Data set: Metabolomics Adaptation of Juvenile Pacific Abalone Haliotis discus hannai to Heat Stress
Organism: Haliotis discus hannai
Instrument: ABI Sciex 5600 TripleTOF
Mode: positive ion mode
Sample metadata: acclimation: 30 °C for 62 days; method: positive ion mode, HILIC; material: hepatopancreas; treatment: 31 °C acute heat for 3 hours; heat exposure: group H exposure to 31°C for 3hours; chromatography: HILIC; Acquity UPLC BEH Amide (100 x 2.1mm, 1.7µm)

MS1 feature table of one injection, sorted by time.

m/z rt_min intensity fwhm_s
549.247 0.53 8.2e4 11
641.417 0.54 3.1e6 2
581.398 0.54 1.3e6 2
659.429 0.54 1.2e6 2
593.273 0.54 1.6e5 5
310.310 0.54 1.2e5 2
568.424 0.54 7.9e4 3
584.418 0.54 7.3e4 4
681.409 0.54 5.0e4 2
585.425 0.54 4.9e4 3
623.406 0.54 4.8e4 3
195.100 0.54 3.6e4 2
376.256 0.54 3.0e4 3
255.172 0.54 2.7e4 3
282.279 0.56 2.1e6 2
551.264 0.56 4.5e5 2
280.262 0.56 3.8e5 2
533.253 0.56 3.5e5 6
256.263 0.56 1.7e5 2
658.419 0.56 8.9e4 3
379.283 0.56 7.5e4 3
657.411 0.56 6.9e4 3
263.236 0.56 5.8e4 3
284.292 0.56 4.5e4 3
675.423 0.56 4.3e4 3
563.383 0.56 3.1e4 3
254.247 0.56 2.8e4 3
217.106 0.56 2.5e4 3
245.224 0.56 2.2e4 2
599.406 0.57 1.9e5 3
399.252 0.57 9.8e4 3
550.278 0.57 9.8e4 3
425.265 0.57 8.4e4 3
351.250 0.57 6.2e4 5
353.267 0.57 6.1e4 4
444.329 0.57 4.5e4 2
435.286 0.57 2.6e4 3
609.268 0.57 2.3e4 5
378.270 0.57 2.2e4 3
296.257 0.58 1.8e5 3
